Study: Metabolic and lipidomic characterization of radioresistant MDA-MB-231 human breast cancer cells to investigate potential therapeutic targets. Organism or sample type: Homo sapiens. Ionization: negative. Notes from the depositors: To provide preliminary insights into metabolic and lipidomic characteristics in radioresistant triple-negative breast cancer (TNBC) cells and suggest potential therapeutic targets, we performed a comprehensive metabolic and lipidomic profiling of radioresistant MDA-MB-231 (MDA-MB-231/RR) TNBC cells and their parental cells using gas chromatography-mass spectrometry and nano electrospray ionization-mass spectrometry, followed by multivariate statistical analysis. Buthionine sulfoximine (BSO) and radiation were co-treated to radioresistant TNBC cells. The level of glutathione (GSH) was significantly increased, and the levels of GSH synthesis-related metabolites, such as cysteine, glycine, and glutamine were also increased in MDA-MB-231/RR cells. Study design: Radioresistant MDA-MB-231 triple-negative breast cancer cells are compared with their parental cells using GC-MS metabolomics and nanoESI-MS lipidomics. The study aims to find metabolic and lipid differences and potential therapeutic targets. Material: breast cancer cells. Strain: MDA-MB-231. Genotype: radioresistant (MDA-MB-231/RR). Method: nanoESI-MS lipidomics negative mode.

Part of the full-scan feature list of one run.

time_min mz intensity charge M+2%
1.56 557.2 4.1e3 - -
1.56 560.0 3.9e3 - -
1.56 746.5 3.4e3 - -
1.56 1088.1 3.0e3 - -
1.56 1060.7 2.8e3 - -
1.56 1061.2 2.7e3 - -
1.56 718.6 6.1e3 1 -
1.56 818.4 5.9e3 1 -
1.56 549.7 3.4e3 - -
1.56 633.3 3.3e3 - -
1.56 589.6 2.9e3 - -
1.56 844.4 2.8e3 1 -
1.56 484.3 2.8e3 - -
1.57 558.0 4.3e3 - -
1.57 595.2 6.5e3 - -
1.57 609.1 6.5e3 - -
1.57 861.7 4.2e3 1 -
1.57 615.0 4.1e3 - -
1.57 1041.7 3.5e3 - -
1.57 1067.6 3.4e3 - -
1.57 784.5 3.3e3 - -
1.57 569.2 3.2e3 - -
1.57 1067.2 3.0e3 - -
1.57 887.6 6.4e3 - -
1.57 632.1 4.7e3 - -
1.57 750.6 4.1e3 - -
1.57 761.7 4.1e3 - -
1.57 600.5 3.8e3 - -
1.57 1068.1 3.5e3 - -
1.57 640.7 2.9e3 - -
1.57 1086.7 2.7e3 - -
1.57 567.6 4.9e3 - -
1.57 791.4 4.0e3 - -
1.57 628.3 3.3e3 - -
1.57 836.7 3.3e3 - -
1.57 862.6 3.1e3 - -
1.57 637.8 2.9e3 - -
1.57 1030.5 2.8e3 1 -
1.57 1014.7 2.8e3 - -
1.57 745.7 2.7e3 - -
